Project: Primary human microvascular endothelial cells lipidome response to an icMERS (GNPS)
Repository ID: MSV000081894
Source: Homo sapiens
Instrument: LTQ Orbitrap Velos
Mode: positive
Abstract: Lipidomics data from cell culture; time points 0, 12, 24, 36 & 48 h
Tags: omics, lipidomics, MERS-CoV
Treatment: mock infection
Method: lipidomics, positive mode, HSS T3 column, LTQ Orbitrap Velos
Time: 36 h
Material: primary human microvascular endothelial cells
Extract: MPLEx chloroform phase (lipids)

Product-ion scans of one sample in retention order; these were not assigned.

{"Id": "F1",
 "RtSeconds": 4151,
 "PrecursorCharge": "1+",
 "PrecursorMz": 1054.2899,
 "peaks": [
  {"mz": 149.0445, "intensity": 782},
  {"mz": 221.0838, "intensity": 994},
  {"mz": 225.0424, "intensity": 542},
  {"mz": 239.0946, "intensity": 317},
  {"mz": 281.0504, "intensity": 936},
  {"mz": 282.0507, "intensity": 341},
  {"mz": 285.0089, "intensity": 400},
  {"mz": 299.0609, "intensity": 670},
  {"mz": 341.0168, "intensity": 628},
  {"mz": 342.0173, "intensity": 276},
  {"mz": 355.0692, "intensity": 999},
  {"mz": 356.0696, "intensity": 512},
  {"mz": 359.0276, "intensity": 412},
  {"mz": 415.0361, "intensity": 311}
]}

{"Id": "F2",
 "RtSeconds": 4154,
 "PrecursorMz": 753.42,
 "peaks": [
  {"mz": 361.3807, "intensity": 436},
  {"mz": 379.3753, "intensity": 999},
  {"mz": 479.4417, "intensity": 717},
  {"mz": 480.4558, "intensity": 816},
  {"mz": 481.5142, "intensity": 472},
  {"mz": 482.4799, "intensity": 462},
  {"mz": 495.4678, "intensity": 247},
  {"mz": 496.5836, "intensity": 361},
  {"mz": 508.5397, "intensity": 296},
  {"mz": 510.6151, "intensity": 332},
  {"mz": 552.6707, "intensity": 391},
  {"mz": 734.8842, "intensity": 262},
  {"mz": 735.7620, "intensity": 745},
  {"mz": 736.5794, "intensity": 529}
]}

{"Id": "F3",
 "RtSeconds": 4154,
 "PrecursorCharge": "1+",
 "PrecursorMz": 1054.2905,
 "peaks": [
  {"mz": 147.0653, "intensity": 171},
  {"mz": 149.0445, "intensity": 561},
  {"mz": 221.0839, "intensity": 857},
  {"mz": 225.0425, "intensity": 447},
  {"mz": 239.0944, "intensity": 262},
  {"mz": 266.9986, "intensity": 175},
  {"mz": 281.0504, "intensity": 846},
  {"mz": 285.0090, "intensity": 314},
  {"mz": 299.0610, "intensity": 588},
  {"mz": 341.0170, "intensity": 559},
  {"mz": 355.0693, "intensity": 999},
  {"mz": 359.0279, "intensity": 474},
  {"mz": 400.9838, "intensity": 164},
  {"mz": 415.0358, "intensity": 343}
]}

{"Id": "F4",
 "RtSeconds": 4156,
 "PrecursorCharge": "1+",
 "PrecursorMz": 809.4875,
 "peaks": [
  {"mz": 184.0653, "intensity": 62},
  {"mz": 340.0193, "intensity": 153},
  {"mz": 417.4362, "intensity": 524},
  {"mz": 435.4301, "intensity": 999},
  {"mz": 436.1053, "intensity": 37},
  {"mz": 513.4199, "intensity": 30},
  {"mz": 539.5259, "intensity": 42},
  {"mz": 752.8282, "intensity": 33},
  {"mz": 753.6830, "intensity": 61},
  {"mz": 774.9836, "intensity": 30},
  {"mz": 781.8069, "intensity": 57},
  {"mz": 790.8024, "intensity": 98},
  {"mz": 791.7996, "intensity": 343},
  {"mz": 792.5386, "intensity": 207}
]}

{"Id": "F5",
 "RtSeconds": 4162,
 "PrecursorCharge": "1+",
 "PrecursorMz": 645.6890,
 "peaks": [
  {"mz": 151.1982, "intensity": 41},
  {"mz": 165.1417, "intensity": 47},
  {"mz": 393.3564, "intensity": 56},
  {"mz": 477.5554, "intensity": 37},
  {"mz": 491.5326, "intensity": 34},
  {"mz": 519.5440, "intensity": 49},
  {"mz": 561.5725, "intensity": 64},
  {"mz": 571.6926, "intensity": 37},
  {"mz": 585.6868, "intensity": 37},
  {"mz": 587.6663, "intensity": 85},
  {"mz": 589.5641, "intensity": 42},
  {"mz": 603.7942, "intensity": 75},
  {"mz": 609.6417, "intensity": 102},
  {"mz": 627.6722, "intensity": 999}
]}

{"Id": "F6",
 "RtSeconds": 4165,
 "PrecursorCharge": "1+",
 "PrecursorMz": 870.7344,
 "peaks": [
  {"mz": 411.3752, "intensity": 132},
  {"mz": 425.3741, "intensity": 132},
  {"mz": 437.4108, "intensity": 196},
  {"mz": 439.3925, "intensity": 499},
  {"mz": 455.3723, "intensity": 218},
  {"mz": 467.4355, "intensity": 475},
  {"mz": 483.4103, "intensity": 283},
  {"mz": 495.5162, "intensity": 225},
  {"mz": 523.5582, "intensity": 945},
  {"mz": 551.5850, "intensity": 999},
  {"mz": 599.5956, "intensity": 141},
  {"mz": 683.5721, "intensity": 369},
  {"mz": 711.7072, "intensity": 278},
  {"mz": 853.0196, "intensity": 203}
]}

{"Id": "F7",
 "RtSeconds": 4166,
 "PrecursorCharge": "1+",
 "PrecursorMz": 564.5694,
 "peaks": [
  {"mz": 298.3712, "intensity": 999},
  {"mz": 308.3798, "intensity": 41}
]}

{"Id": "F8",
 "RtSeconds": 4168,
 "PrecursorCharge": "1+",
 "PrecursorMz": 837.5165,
 "peaks": [
  {"mz": 339.9817, "intensity": 144},
  {"mz": 445.4610, "intensity": 594},
  {"mz": 446.5171, "intensity": 38},
  {"mz": 463.4543, "intensity": 999},
  {"mz": 464.4300, "intensity": 59},
  {"mz": 781.7275, "intensity": 36},
  {"mz": 820.2818, "intensity": 160}
]}

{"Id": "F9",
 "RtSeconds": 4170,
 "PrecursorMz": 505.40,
 "peaks": [
  {"mz": 111.1079, "intensity": 49},
  {"mz": 137.1382, "intensity": 54},
  {"mz": 151.1586, "intensity": 113},
  {"mz": 193.1991, "intensity": 117},
  {"mz": 207.2384, "intensity": 42},
  {"mz": 266.2602, "intensity": 145},
  {"mz": 282.8483, "intensity": 78},
  {"mz": 365.4310, "intensity": 48},
  {"mz": 379.3377, "intensity": 64},
  {"mz": 403.3950, "intensity": 40},
  {"mz": 421.5039, "intensity": 99},
  {"mz": 431.5096, "intensity": 45},
  {"mz": 487.5258, "intensity": 999},
  {"mz": 488.4950, "intensity": 127}
]}

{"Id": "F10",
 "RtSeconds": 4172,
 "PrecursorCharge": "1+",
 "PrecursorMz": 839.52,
 "peaks": [
  {"mz": 340.0995, "intensity": 117},
  {"mz": 341.0550, "intensity": 54},
  {"mz": 342.0543, "intensity": 86},
  {"mz": 363.3960, "intensity": 48},
  {"mz": 445.5394, "intensity": 627},
  {"mz": 463.5211, "intensity": 999},
  {"mz": 653.8726, "intensity": 54},
  {"mz": 654.6463, "intensity": 238},
  {"mz": 762.7115, "intensity": 118},
  {"mz": 783.8164, "intensity": 49},
  {"mz": 792.7801, "intensity": 195},
  {"mz": 820.9702, "intensity": 85},
  {"mz": 821.9182, "intensity": 313},
  {"mz": 822.7274, "intensity": 385}
]}

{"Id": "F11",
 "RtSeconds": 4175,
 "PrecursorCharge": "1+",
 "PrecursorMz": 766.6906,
 "peaks": [
  {"mz": 467.4413, "intensity": 432},
  {"mz": 493.4840, "intensity": 213},
  {"mz": 495.4802, "intensity": 751},
  {"mz": 507.4739, "intensity": 42},
  {"mz": 509.5059, "intensity": 63},
  {"mz": 521.5065, "intensity": 999},
  {"mz": 523.4828, "intensity": 136},
  {"mz": 549.5319, "intensity": 289},
  {"mz": 577.5511, "intensity": 117},
  {"mz": 749.7548, "intensity": 137}
]}

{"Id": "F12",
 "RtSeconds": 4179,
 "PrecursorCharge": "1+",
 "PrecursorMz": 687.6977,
 "peaks": [
  {"mz": 421.3950, "intensity": 84},
  {"mz": 435.3863, "intensity": 88},
  {"mz": 449.4865, "intensity": 85},
  {"mz": 463.4601, "intensity": 85},
  {"mz": 477.4487, "intensity": 93},
  {"mz": 491.4705, "intensity": 87},
  {"mz": 505.4986, "intensity": 84},
  {"mz": 519.5035, "intensity": 109},
  {"mz": 533.5316, "intensity": 81},
  {"mz": 547.5504, "intensity": 102},
  {"mz": 561.5228, "intensity": 97},
  {"mz": 603.5960, "intensity": 110},
  {"mz": 651.6957, "intensity": 109},
  {"mz": 669.6768, "intensity": 999}
]}

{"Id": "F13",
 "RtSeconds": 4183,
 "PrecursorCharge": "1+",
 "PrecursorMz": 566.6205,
 "peaks": [
  {"mz": 352.4293, "intensity": 92},
  {"mz": 548.6386, "intensity": 999},
  {"mz": 549.6479, "intensity": 869}
]}

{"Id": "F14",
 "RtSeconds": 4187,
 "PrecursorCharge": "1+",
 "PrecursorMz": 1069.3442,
 "peaks": [
  {"mz": 147.0651, "intensity": 159},
  {"mz": 149.0445, "intensity": 556},
  {"mz": 207.0319, "intensity": 267},
  {"mz": 221.0839, "intensity": 999},
  {"mz": 222.0842, "intensity": 273},
  {"mz": 223.0803, "intensity": 137},
  {"mz": 225.0426, "intensity": 811},
  {"mz": 226.0420, "intensity": 138},
  {"mz": 227.0380, "intensity": 114},
  {"mz": 239.0941, "intensity": 328},
  {"mz": 281.0505, "intensity": 432},
  {"mz": 282.0512, "intensity": 124},
  {"mz": 295.1017, "intensity": 119},
  {"mz": 299.0611, "intensity": 298}
]}

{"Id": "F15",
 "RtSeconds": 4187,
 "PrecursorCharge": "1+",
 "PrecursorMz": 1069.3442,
 "peaks": [
  {"mz": 147.0652, "intensity": 159},
  {"mz": 149.0445, "intensity": 576},
  {"mz": 207.0319, "intensity": 261},
  {"mz": 221.0838, "intensity": 999},
  {"mz": 222.0841, "intensity": 206},
  {"mz": 225.0425, "intensity": 790},
  {"mz": 226.0428, "intensity": 152},
  {"mz": 239.0945, "intensity": 334},
  {"mz": 281.0504, "intensity": 439},
  {"mz": 282.0507, "intensity": 130},
  {"mz": 295.1025, "intensity": 158},
  {"mz": 299.0610, "intensity": 303},
  {"mz": 300.0621, "intensity": 82},
  {"mz": 355.0690, "intensity": 95}
]}

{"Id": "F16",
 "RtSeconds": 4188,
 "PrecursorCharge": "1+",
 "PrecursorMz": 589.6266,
 "peaks": [
  {"mz": 123.0949, "intensity": 66},
  {"mz": 151.1484, "intensity": 131},
  {"mz": 193.1922, "intensity": 101},
  {"mz": 295.3011, "intensity": 69},
  {"mz": 365.4017, "intensity": 70},
  {"mz": 393.4241, "intensity": 95},
  {"mz": 421.4996, "intensity": 111},
  {"mz": 449.5474, "intensity": 111},
  {"mz": 477.5414, "intensity": 127},
  {"mz": 491.5298, "intensity": 75},
  {"mz": 505.5934, "intensity": 118},
  {"mz": 519.6067, "intensity": 72},
  {"mz": 533.7062, "intensity": 67},
  {"mz": 571.6691, "intensity": 999}
]}

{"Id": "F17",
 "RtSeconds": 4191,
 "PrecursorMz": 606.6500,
 "peaks": [
  {"mz": 284.3265, "intensity": 841},
  {"mz": 300.3563, "intensity": 202},
  {"mz": 312.3477, "intensity": 51},
  {"mz": 340.3890, "intensity": 999},
  {"mz": 341.1390, "intensity": 32},
  {"mz": 588.7206, "intensity": 98},
  {"mz": 589.6772, "intensity": 49}
]}

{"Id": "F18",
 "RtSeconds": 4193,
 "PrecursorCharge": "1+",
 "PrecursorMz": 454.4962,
 "peaks": [
  {"mz": 216.2316, "intensity": 324},
  {"mz": 282.3148, "intensity": 617},
  {"mz": 284.3306, "intensity": 359},
  {"mz": 300.3253, "intensity": 999},
  {"mz": 454.4973, "intensity": 114}
]}

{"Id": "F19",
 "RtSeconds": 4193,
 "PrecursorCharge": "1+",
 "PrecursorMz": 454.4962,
 "peaks": [
  {"mz": 216.2219, "intensity": 652},
  {"mz": 282.3160, "intensity": 691},
  {"mz": 283.2975, "intensity": 355},
  {"mz": 284.3487, "intensity": 460},
  {"mz": 300.3204, "intensity": 999},
  {"mz": 399.0975, "intensity": 58}
]}

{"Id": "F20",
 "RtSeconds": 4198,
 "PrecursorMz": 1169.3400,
 "peaks": [
  {"mz": 540.5723, "intensity": 184},
  {"mz": 543.4792, "intensity": 235},
  {"mz": 833.8691, "intensity": 163},
  {"mz": 952.1146, "intensity": 170},
  {"mz": 1025.4811, "intensity": 222},
  {"mz": 1038.2073, "intensity": 198},
  {"mz": 1081.3289, "intensity": 368},
  {"mz": 1095.3969, "intensity": 153},
  {"mz": 1109.4104, "intensity": 417},
  {"mz": 1111.3584, "intensity": 217},
  {"mz": 1123.2814, "intensity": 193},
  {"mz": 1151.1891, "intensity": 586},
  {"mz": 1152.2341, "intensity": 999},
  {"mz": 1160.3859, "intensity": 384}
]}

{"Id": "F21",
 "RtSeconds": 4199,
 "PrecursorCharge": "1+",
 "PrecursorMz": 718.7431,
 "peaks": [
  {"mz": 577.5684, "intensity": 37},
  {"mz": 662.8755, "intensity": 56},
  {"mz": 682.8724, "intensity": 31},
  {"mz": 683.7493, "intensity": 102},
  {"mz": 700.8304, "intensity": 262},
  {"mz": 701.7975, "intensity": 999}
]}

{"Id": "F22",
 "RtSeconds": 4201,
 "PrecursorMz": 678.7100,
 "peaks": [
  {"mz": 323.3980, "intensity": 91},
  {"mz": 354.4055, "intensity": 434},
  {"mz": 356.3847, "intensity": 47},
  {"mz": 565.6693, "intensity": 61},
  {"mz": 625.7972, "intensity": 31},
  {"mz": 643.7513, "intensity": 142},
  {"mz": 646.7466, "intensity": 33},
  {"mz": 660.8073, "intensity": 659},
  {"mz": 661.7446, "intensity": 999}
]}

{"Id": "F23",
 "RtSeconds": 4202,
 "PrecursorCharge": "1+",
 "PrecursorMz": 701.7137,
 "peaks": [
  {"mz": 95.0851, "intensity": 641},
  {"mz": 97.1007, "intensity": 390},
  {"mz": 109.1009, "intensity": 999},
  {"mz": 111.1165, "intensity": 372},
  {"mz": 113.0594, "intensity": 729},
  {"mz": 123.0801, "intensity": 281},
  {"mz": 123.1166, "intensity": 978},
  {"mz": 127.0751, "intensity": 244},
  {"mz": 137.0958, "intensity": 330},
  {"mz": 137.1323, "intensity": 720},
  {"mz": 151.1478, "intensity": 604},
  {"mz": 155.1065, "intensity": 421},
  {"mz": 165.1634, "intensity": 290},
  {"mz": 179.1428, "intensity": 236}
]}

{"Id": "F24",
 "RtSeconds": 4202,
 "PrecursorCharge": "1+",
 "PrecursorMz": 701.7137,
 "peaks": [
  {"mz": 281.2390, "intensity": 83},
  {"mz": 309.2411, "intensity": 84},
  {"mz": 323.2605, "intensity": 88},
  {"mz": 351.3328, "intensity": 77},
  {"mz": 365.3582, "intensity": 77},
  {"mz": 379.4034, "intensity": 70},
  {"mz": 393.3801, "intensity": 88},
  {"mz": 407.3698, "intensity": 86},
  {"mz": 421.3761, "intensity": 79},
  {"mz": 435.4603, "intensity": 84},
  {"mz": 449.4551, "intensity": 79},
  {"mz": 533.5515, "intensity": 68},
  {"mz": 665.7553, "intensity": 94},
  {"mz": 683.7355, "intensity": 999}
]}

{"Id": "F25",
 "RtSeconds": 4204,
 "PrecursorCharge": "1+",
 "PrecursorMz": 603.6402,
 "peaks": [
  {"mz": 165.1630, "intensity": 146},
  {"mz": 393.3946, "intensity": 120},
  {"mz": 407.4069, "intensity": 122},
  {"mz": 421.3911, "intensity": 156},
  {"mz": 435.4391, "intensity": 122},
  {"mz": 449.4503, "intensity": 112},
  {"mz": 463.4875, "intensity": 123},
  {"mz": 477.5001, "intensity": 137},
  {"mz": 505.5197, "intensity": 125},
  {"mz": 519.5789, "intensity": 124},
  {"mz": 533.5341, "intensity": 115},
  {"mz": 547.6275, "intensity": 126},
  {"mz": 585.6534, "intensity": 999},
  {"mz": 586.6079, "intensity": 264}
]}

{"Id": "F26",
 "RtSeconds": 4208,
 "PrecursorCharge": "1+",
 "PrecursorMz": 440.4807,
 "peaks": [
  {"mz": 284.0907, "intensity": 35},
  {"mz": 300.3611, "intensity": 999},
  {"mz": 300.9942, "intensity": 55},
  {"mz": 310.3744, "intensity": 334},
  {"mz": 353.3312, "intensity": 869},
  {"mz": 354.3999, "intensity": 162},
  {"mz": 384.4719, "intensity": 316},
  {"mz": 422.4339, "intensity": 33}
]}

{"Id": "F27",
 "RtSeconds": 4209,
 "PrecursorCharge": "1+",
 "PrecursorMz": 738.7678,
 "peaks": [
  {"mz": 378.3485, "intensity": 180},
  {"mz": 439.5120, "intensity": 132},
  {"mz": 631.8900, "intensity": 246},
  {"mz": 650.8305, "intensity": 167},
  {"mz": 655.8711, "intensity": 130},
  {"mz": 673.8290, "intensity": 383},
  {"mz": 675.9155, "intensity": 185},
  {"mz": 685.7836, "intensity": 287},
  {"mz": 687.7983, "intensity": 117},
  {"mz": 702.7539, "intensity": 129},
  {"mz": 703.8018, "intensity": 395},
  {"mz": 720.1863, "intensity": 152},
  {"mz": 720.8636, "intensity": 999},
  {"mz": 721.7744, "intensity": 541}
]}

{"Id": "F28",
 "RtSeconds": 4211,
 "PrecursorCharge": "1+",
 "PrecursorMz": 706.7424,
 "peaks": [
  {"mz": 632.8013, "intensity": 38},
  {"mz": 653.7820, "intensity": 126},
  {"mz": 671.1545, "intensity": 74},
  {"mz": 671.7833, "intensity": 999},
  {"mz": 688.8494, "intensity": 190},
  {"mz": 689.7583, "intensity": 334}
]}

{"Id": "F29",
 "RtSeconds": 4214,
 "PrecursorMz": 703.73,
 "peaks": [
  {"mz": 184.0986, "intensity": 61},
  {"mz": 645.7452, "intensity": 54},
  {"mz": 647.7025, "intensity": 49},
  {"mz": 661.6605, "intensity": 45},
  {"mz": 667.8235, "intensity": 174},
  {"mz": 685.7404, "intensity": 999},
  {"mz": 686.6974, "intensity": 59}
]}

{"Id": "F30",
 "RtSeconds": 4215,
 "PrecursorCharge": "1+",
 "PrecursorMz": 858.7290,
 "peaks": [
  {"mz": 184.0493, "intensity": 999},
  {"mz": 559.6492, "intensity": 36},
  {"mz": 561.6461, "intensity": 55},
  {"mz": 565.5931, "intensity": 30},
  {"mz": 573.6377, "intensity": 39},
  {"mz": 587.5998, "intensity": 73},
  {"mz": 620.5561, "intensity": 38},
  {"mz": 717.8061, "intensity": 30},
  {"mz": 822.9695, "intensity": 32},
  {"mz": 840.0151, "intensity": 70},
  {"mz": 841.0338, "intensity": 263},
  {"mz": 841.8914, "intensity": 211}
]}

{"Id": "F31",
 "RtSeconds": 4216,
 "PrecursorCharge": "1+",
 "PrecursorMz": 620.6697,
 "peaks": [
  {"mz": 284.3560, "intensity": 708},
  {"mz": 312.3584, "intensity": 84},
  {"mz": 340.4095, "intensity": 999},
  {"mz": 354.3969, "intensity": 31},
  {"mz": 601.7436, "intensity": 40},
  {"mz": 602.7053, "intensity": 176},
  {"mz": 603.6926, "intensity": 268}
]}

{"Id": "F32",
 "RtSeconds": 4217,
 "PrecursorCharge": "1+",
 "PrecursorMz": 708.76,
 "peaks": [
  {"mz": 647.6830, "intensity": 81},
  {"mz": 653.6840, "intensity": 33},
  {"mz": 655.7596, "intensity": 117},
  {"mz": 662.7944, "intensity": 58},
  {"mz": 663.7464, "intensity": 62},
  {"mz": 673.7803, "intensity": 999},
  {"mz": 690.7892, "intensity": 278},
  {"mz": 691.8088, "intensity": 832}
]}

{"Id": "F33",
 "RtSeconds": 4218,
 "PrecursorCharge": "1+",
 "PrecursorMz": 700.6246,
 "peaks": [
  {"mz": 95.0850, "intensity": 474},
  {"mz": 109.1013, "intensity": 999},
  {"mz": 111.1160, "intensity": 576},
  {"mz": 123.1151, "intensity": 493},
  {"mz": 125.1353, "intensity": 399},
  {"mz": 143.0154, "intensity": 476},
  {"mz": 246.0128, "intensity": 540},
  {"mz": 325.2322, "intensity": 403},
  {"mz": 335.6502, "intensity": 409},
  {"mz": 436.8599, "intensity": 407},
  {"mz": 578.2101, "intensity": 459},
  {"mz": 641.2134, "intensity": 440},
  {"mz": 672.6340, "intensity": 373},
  {"mz": 682.6887, "intensity": 502}
]}

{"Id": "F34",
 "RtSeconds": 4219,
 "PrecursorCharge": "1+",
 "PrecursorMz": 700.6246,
 "peaks": [
  {"mz": 682.9770, "intensity": 161},
  {"mz": 683.6843, "intensity": 999}
]}

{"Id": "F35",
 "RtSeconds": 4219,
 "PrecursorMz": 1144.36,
 "peaks": [
  {"mz": 281.0741, "intensity": 348},
  {"mz": 282.0917, "intensity": 162},
  {"mz": 295.0601, "intensity": 723},
  {"mz": 296.2057, "intensity": 299},
  {"mz": 297.1817, "intensity": 163},
  {"mz": 369.1032, "intensity": 844},
  {"mz": 370.2444, "intensity": 376},
  {"mz": 371.0908, "intensity": 368},
  {"mz": 552.7095, "intensity": 272},
  {"mz": 566.7746, "intensity": 799},
  {"mz": 578.7520, "intensity": 999},
  {"mz": 592.6774, "intensity": 498},
  {"mz": 1126.2689, "intensity": 179},
  {"mz": 1127.3004, "intensity": 203}
]}

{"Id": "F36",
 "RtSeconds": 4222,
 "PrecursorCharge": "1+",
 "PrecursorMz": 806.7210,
 "peaks": [
  {"mz": 507.5190, "intensity": 86},
  {"mz": 509.4562, "intensity": 59},
  {"mz": 521.4713, "intensity": 150},
  {"mz": 533.4751, "intensity": 98},
  {"mz": 535.4615, "intensity": 999},
  {"mz": 547.4471, "intensity": 130},
  {"mz": 549.4703, "intensity": 314},
  {"mz": 561.4898, "intensity": 78},
  {"mz": 563.5160, "intensity": 119},
  {"mz": 789.7455, "intensity": 77}
]}

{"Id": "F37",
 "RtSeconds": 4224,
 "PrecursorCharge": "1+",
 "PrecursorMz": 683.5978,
 "peaks": [
  {"mz": 143.0158, "intensity": 32},
  {"mz": 413.3517, "intensity": 999},
  {"mz": 431.3363, "intensity": 114},
  {"mz": 552.6684, "intensity": 97}
]}

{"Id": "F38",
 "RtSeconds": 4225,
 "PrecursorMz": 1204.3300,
 "peaks": [
  {"mz": 281.0374, "intensity": 424},
  {"mz": 282.0262, "intensity": 179},
  {"mz": 340.9973, "intensity": 355},
  {"mz": 343.1221, "intensity": 133},
  {"mz": 355.0369, "intensity": 751},
  {"mz": 356.0413, "intensity": 234},
  {"mz": 357.1307, "intensity": 239},
  {"mz": 429.0912, "intensity": 999},
  {"mz": 430.1201, "intensity": 499},
  {"mz": 431.1073, "intensity": 440},
  {"mz": 503.0641, "intensity": 447},
  {"mz": 504.2081, "intensity": 290},
  {"mz": 505.0713, "intensity": 275},
  {"mz": 1187.2972, "intensity": 195}
]}

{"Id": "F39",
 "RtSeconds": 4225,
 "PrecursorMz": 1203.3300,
 "peaks": [
  {"mz": 281.0466, "intensity": 314},
  {"mz": 282.0282, "intensity": 102},
  {"mz": 340.9872, "intensity": 261},
  {"mz": 342.0057, "intensity": 117},
  {"mz": 355.0515, "intensity": 598},
  {"mz": 356.1106, "intensity": 258},
  {"mz": 429.0546, "intensity": 999},
  {"mz": 430.0751, "intensity": 513},
  {"mz": 503.1301, "intensity": 410},
  {"mz": 504.0983, "intensity": 326},
  {"mz": 581.6727, "intensity": 113},
  {"mz": 622.6805, "intensity": 171},
  {"mz": 623.7220, "intensity": 205},
  {"mz": 1186.3513, "intensity": 108}
]}

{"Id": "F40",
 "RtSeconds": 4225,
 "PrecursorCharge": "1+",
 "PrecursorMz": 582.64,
 "peaks": [
  {"mz": 268.3000, "intensity": 189},
  {"mz": 269.3035, "intensity": 200},
  {"mz": 296.3313, "intensity": 303},
  {"mz": 297.3346, "intensity": 388},
  {"mz": 298.3379, "intensity": 78},
  {"mz": 324.3628, "intensity": 274},
  {"mz": 325.3658, "intensity": 423},
  {"mz": 326.3693, "intensity": 93},
  {"mz": 352.3941, "intensity": 128},
  {"mz": 353.3974, "intensity": 233},
  {"mz": 354.4006, "intensity": 54},
  {"mz": 563.6320, "intensity": 401},
  {"mz": 564.6360, "intensity": 196},
  {"mz": 582.6453, "intensity": 999}
]}

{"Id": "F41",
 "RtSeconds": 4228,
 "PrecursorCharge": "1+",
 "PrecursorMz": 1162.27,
 "peaks": [
  {"mz": 580.6388, "intensity": 410},
  {"mz": 581.6418, "intensity": 999},
  {"mz": 582.6445, "intensity": 769},
  {"mz": 583.6475, "intensity": 191}
]}

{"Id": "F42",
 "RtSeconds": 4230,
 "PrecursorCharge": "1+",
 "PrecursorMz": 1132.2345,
 "peaks": [
  {"mz": 296.3312, "intensity": 139},
  {"mz": 297.3345, "intensity": 49},
  {"mz": 324.3626, "intensity": 36},
  {"mz": 552.6082, "intensity": 999},
  {"mz": 553.6111, "intensity": 766},
  {"mz": 554.6141, "intensity": 149},
  {"mz": 580.6392, "intensity": 980},
  {"mz": 581.6422, "intensity": 813},
  {"mz": 582.6451, "intensity": 174}
]}

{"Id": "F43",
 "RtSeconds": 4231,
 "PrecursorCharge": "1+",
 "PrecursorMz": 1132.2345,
 "peaks": [
  {"mz": 552.9002, "intensity": 999},
  {"mz": 553.6445, "intensity": 429},
  {"mz": 554.5090, "intensity": 52},
  {"mz": 580.8852, "intensity": 943},
  {"mz": 581.5660, "intensity": 493},
  {"mz": 582.4698, "intensity": 49}
]}

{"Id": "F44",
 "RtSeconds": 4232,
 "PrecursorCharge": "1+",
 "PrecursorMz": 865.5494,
 "peaks": [
  {"mz": 339.9713, "intensity": 127},
  {"mz": 473.4905, "intensity": 652},
  {"mz": 491.4637, "intensity": 999},
  {"mz": 492.2014, "intensity": 32},
  {"mz": 846.7790, "intensity": 33},
  {"mz": 847.8615, "intensity": 77},
  {"mz": 848.5966, "intensity": 115}
]}

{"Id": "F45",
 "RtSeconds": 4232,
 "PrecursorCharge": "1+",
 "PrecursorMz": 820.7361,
 "peaks": [
  {"mz": 521.5060, "intensity": 513},
  {"mz": 547.5545, "intensity": 215},
  {"mz": 549.5225, "intensity": 999},
  {"mz": 575.5519, "intensity": 345},
  {"mz": 577.5690, "intensity": 34},
  {"mz": 603.5938, "intensity": 40},
  {"mz": 803.7764, "intensity": 213}
]}

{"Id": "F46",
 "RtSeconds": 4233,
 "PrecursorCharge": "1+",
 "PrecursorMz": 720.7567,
 "peaks": [
  {"mz": 95.0848, "intensity": 40},
  {"mz": 97.1005, "intensity": 34},
  {"mz": 109.1011, "intensity": 34},
  {"mz": 111.1165, "intensity": 32},
  {"mz": 123.1171, "intensity": 44},
  {"mz": 184.0730, "intensity": 999},
  {"mz": 464.4807, "intensity": 92},
  {"mz": 702.7510, "intensity": 56}
]}

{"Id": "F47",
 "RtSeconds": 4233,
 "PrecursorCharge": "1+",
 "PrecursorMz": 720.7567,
 "peaks": [
  {"mz": 184.0541, "intensity": 43},
  {"mz": 255.2006, "intensity": 40},
  {"mz": 283.3353, "intensity": 38},
  {"mz": 325.3506, "intensity": 52},
  {"mz": 339.4101, "intensity": 47},
  {"mz": 367.3436, "intensity": 45},
  {"mz": 381.4626, "intensity": 46},
  {"mz": 409.5006, "intensity": 39},
  {"mz": 535.5441, "intensity": 37},
  {"mz": 667.7229, "intensity": 43},
  {"mz": 685.7258, "intensity": 277},
  {"mz": 702.2023, "intensity": 59},
  {"mz": 703.0693, "intensity": 336},
  {"mz": 703.8062, "intensity": 999}
]}

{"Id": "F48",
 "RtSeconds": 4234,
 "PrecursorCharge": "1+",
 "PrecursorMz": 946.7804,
 "peaks": [
  {"mz": 311.2241, "intensity": 50},
  {"mz": 339.2911, "intensity": 85},
  {"mz": 599.5563, "intensity": 207},
  {"mz": 601.5668, "intensity": 999},
  {"mz": 603.5413, "intensity": 76},
  {"mz": 623.5574, "intensity": 128},
  {"mz": 625.5558, "intensity": 829},
  {"mz": 627.5480, "intensity": 128},
  {"mz": 647.5511, "intensity": 169},
  {"mz": 649.5694, "intensity": 105},
  {"mz": 673.6362, "intensity": 124},
  {"mz": 911.8678, "intensity": 93},
  {"mz": 929.1990, "intensity": 77},
  {"mz": 929.8681, "intensity": 892}
]}

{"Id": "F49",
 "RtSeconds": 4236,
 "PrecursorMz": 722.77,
 "peaks": [
  {"mz": 647.0496, "intensity": 45},
  {"mz": 647.7859, "intensity": 102},
  {"mz": 669.7863, "intensity": 215},
  {"mz": 687.7569, "intensity": 634},
  {"mz": 704.9138, "intensity": 309},
  {"mz": 705.7843, "intensity": 999},
  {"mz": 722.7702, "intensity": 207}
]}

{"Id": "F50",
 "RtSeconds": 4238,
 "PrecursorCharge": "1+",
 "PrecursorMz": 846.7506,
 "peaks": [
  {"mz": 547.5279, "intensity": 612},
  {"mz": 549.4959, "intensity": 143},
  {"mz": 573.6106, "intensity": 81},
  {"mz": 575.5327, "intensity": 999},
  {"mz": 601.5499, "intensity": 110},
  {"mz": 603.5786, "intensity": 42},
  {"mz": 829.7770, "intensity": 311}
]}

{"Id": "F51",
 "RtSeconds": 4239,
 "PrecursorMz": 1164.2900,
 "peaks": [
  {"mz": 580.7759, "intensity": 155},
  {"mz": 581.7759, "intensity": 635},
  {"mz": 582.6882, "intensity": 999},
  {"mz": 583.5982, "intensity": 656},
  {"mz": 584.5742, "intensity": 175}
]}

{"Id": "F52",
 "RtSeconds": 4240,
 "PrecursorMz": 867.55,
 "peaks": [
  {"mz": 340.0056, "intensity": 73},
  {"mz": 473.5541, "intensity": 357},
  {"mz": 474.5274, "intensity": 310},
  {"mz": 475.5345, "intensity": 558},
  {"mz": 491.4926, "intensity": 570},
  {"mz": 492.5508, "intensity": 472},
  {"mz": 493.4964, "intensity": 755},
  {"mz": 581.7819, "intensity": 100},
  {"mz": 682.8189, "intensity": 95},
  {"mz": 809.9141, "intensity": 152},
  {"mz": 831.7765, "intensity": 85},
  {"mz": 849.1035, "intensity": 239},
  {"mz": 849.9092, "intensity": 999},
  {"mz": 850.6719, "intensity": 172}
]}

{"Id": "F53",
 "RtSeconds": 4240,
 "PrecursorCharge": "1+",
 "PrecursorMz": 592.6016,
 "peaks": [
  {"mz": 270.3147, "intensity": 999},
  {"mz": 336.4189, "intensity": 323},
  {"mz": 382.4595, "intensity": 616},
  {"mz": 574.7292, "intensity": 64}
]}

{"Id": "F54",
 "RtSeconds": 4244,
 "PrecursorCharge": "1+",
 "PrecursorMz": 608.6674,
 "peaks": [
  {"mz": 370.4290, "intensity": 502},
  {"mz": 552.5018, "intensity": 154},
  {"mz": 589.8909, "intensity": 207},
  {"mz": 590.8146, "intensity": 999},
  {"mz": 591.7476, "intensity": 967}
]}

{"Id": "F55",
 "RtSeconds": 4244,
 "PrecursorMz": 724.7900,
 "peaks": [
  {"mz": 364.2940, "intensity": 60},
  {"mz": 669.6141, "intensity": 41},
  {"mz": 688.7956, "intensity": 132},
  {"mz": 689.7651, "intensity": 199},
  {"mz": 706.8242, "intensity": 999},
  {"mz": 707.8237, "intensity": 79}
]}

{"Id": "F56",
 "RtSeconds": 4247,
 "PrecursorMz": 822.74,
 "peaks": [
  {"mz": 522.5314, "intensity": 203},
  {"mz": 523.5333, "intensity": 272},
  {"mz": 524.5093, "intensity": 96},
  {"mz": 525.5340, "intensity": 77},
  {"mz": 548.5941, "intensity": 190},
  {"mz": 549.5538, "intensity": 532},
  {"mz": 550.5667, "intensity": 852},
  {"mz": 551.5549, "intensity": 999},
  {"mz": 576.5950, "intensity": 145},
  {"mz": 577.5818, "intensity": 231},
  {"mz": 578.5847, "intensity": 86},
  {"mz": 579.5825, "intensity": 107},
  {"mz": 805.0463, "intensity": 72},
  {"mz": 805.8406, "intensity": 150}
]}

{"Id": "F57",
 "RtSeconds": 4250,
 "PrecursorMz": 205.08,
 "peaks": [
  {"mz": 135.0789, "intensity": 977},
  {"mz": 135.1169, "intensity": 999},
  {"mz": 156.8647, "intensity": 801},
  {"mz": 194.9630, "intensity": 805}
]}

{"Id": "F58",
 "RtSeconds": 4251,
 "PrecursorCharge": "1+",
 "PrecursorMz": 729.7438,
 "peaks": [
  {"mz": 95.0850, "intensity": 673},
  {"mz": 97.1007, "intensity": 496},
  {"mz": 109.1008, "intensity": 999},
  {"mz": 111.1164, "intensity": 399},
  {"mz": 113.0593, "intensity": 234},
  {"mz": 123.1165, "intensity": 934},
  {"mz": 125.1321, "intensity": 219},
  {"mz": 137.1322, "intensity": 804},
  {"mz": 151.1478, "intensity": 520},
  {"mz": 155.1065, "intensity": 224},
  {"mz": 165.1633, "intensity": 340},
  {"mz": 179.1791, "intensity": 225},
  {"mz": 183.1375, "intensity": 298},
  {"mz": 711.7361, "intensity": 297}
]}

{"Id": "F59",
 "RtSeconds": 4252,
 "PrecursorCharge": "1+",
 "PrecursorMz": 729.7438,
 "peaks": [
  {"mz": 421.4462, "intensity": 81},
  {"mz": 435.4266, "intensity": 83},
  {"mz": 463.4865, "intensity": 87},
  {"mz": 477.5474, "intensity": 89},
  {"mz": 491.5399, "intensity": 76},
  {"mz": 505.4911, "intensity": 75},
  {"mz": 519.5469, "intensity": 87},
  {"mz": 533.5568, "intensity": 80},
  {"mz": 547.5667, "intensity": 74},
  {"mz": 561.6566, "intensity": 81},
  {"mz": 603.6596, "intensity": 76},
  {"mz": 645.7070, "intensity": 77},
  {"mz": 693.8020, "intensity": 113},
  {"mz": 711.8123, "intensity": 999}
]}

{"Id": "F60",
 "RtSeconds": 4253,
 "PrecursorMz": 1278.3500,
 "peaks": [
  {"mz": 281.0462, "intensity": 308},
  {"mz": 282.1181, "intensity": 106},
  {"mz": 325.0417, "intensity": 100},
  {"mz": 341.0569, "intensity": 388},
  {"mz": 342.1287, "intensity": 131},
  {"mz": 355.1601, "intensity": 999},
  {"mz": 356.1390, "intensity": 385},
  {"mz": 357.1281, "intensity": 256},
  {"mz": 429.1414, "intensity": 822},
  {"mz": 430.2139, "intensity": 448},
  {"mz": 431.2068, "intensity": 376},
  {"mz": 503.1681, "intensity": 466},
  {"mz": 504.1453, "intensity": 275},
  {"mz": 505.2635, "intensity": 332}
]}
